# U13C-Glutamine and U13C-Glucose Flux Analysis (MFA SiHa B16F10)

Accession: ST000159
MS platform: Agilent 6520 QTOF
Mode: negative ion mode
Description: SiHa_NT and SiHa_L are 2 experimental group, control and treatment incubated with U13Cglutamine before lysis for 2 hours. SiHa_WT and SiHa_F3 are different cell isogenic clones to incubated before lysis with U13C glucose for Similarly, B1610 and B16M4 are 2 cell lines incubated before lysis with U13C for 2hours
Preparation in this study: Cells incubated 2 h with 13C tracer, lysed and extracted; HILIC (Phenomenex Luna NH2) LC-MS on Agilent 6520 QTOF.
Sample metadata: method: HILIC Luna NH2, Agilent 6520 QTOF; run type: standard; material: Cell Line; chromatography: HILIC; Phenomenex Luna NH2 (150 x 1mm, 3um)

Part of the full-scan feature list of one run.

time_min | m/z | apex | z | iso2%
24.47 | 957.977 | 1.6e3 | - | -
24.47 | 630.772 | 1.1e3 | - | -
24.48 | 456.836 | 2.3e3 | - | -
24.50 | 513.311 | 1.3e3 | - | -
24.53 | 345.017 | 1.3e3 | - | -
24.53 | 210.933 | 1.1e3 | - | -
24.53 | 956.975 | 1.0e3 | - | -
24.58 | 407.279 | 2.0e3 | - | -
24.58 | 514.329 | 1.6e3 | - | -
24.58 | 454.267 | 1.1e3 | 1 | -
24.62 | 276.881 | 1.2e3 | - | -
24.65 | 271.085 | 2.3e3 | - | -
24.65 | 996.006 | 1.3e3 | - | -
24.67 | 514.338 | 1.5e3 | - | -
24.67 | 513.302 | 1.3e3 | - | -
24.67 | 705.992 | 9.6e2 | - | -
24.70 | 552.798 | 1.8e3 | - | -
24.70 | 540.354 | 1.0e3 | - | -
24.75 | 239.913 | 1.1e3 | - | -
24.75 | 630.760 | 1.1e3 | - | -
24.77 | 312.987 | 2.4e3 | - | -
24.77 | 498.317 | 1.3e3 | - | -
24.83 | 373.865 | 1.2e3 | - | -
24.83 | 256.962 | 9.9e2 | - | -
24.85 | 287.913 | 1.1e3 | - | -
24.87 | 513.307 | 1.6e3 | - | -
24.87 | 595.778 | 9.6e2 | - | -
24.87 | 318.889 | 9.6e2 | - | -
24.88 | 295.890 | 1.5e3 | - | -
24.88 | 390.967 | 1.4e3 | - | -
24.88 | 866.008 | 1.4e3 | - | -
24.88 | 156.946 | 1.0e3 | - | -
24.90 | 454.272 | 1.0e3 | - | -
24.92 | 628.747 | 2.3e3 | - | -
24.92 | 594.777 | 2.0e3 | - | -
24.92 | 257.928 | 1.2e3 | - | -
24.92 | 145.942 | 1.2e3 | - | -
24.92 | 193.910 | 1.1e3 | - | -
24.93 | 476.841 | 2.1e3 | - | -
24.97 | 1040.041 | 1.1e3 | - | -
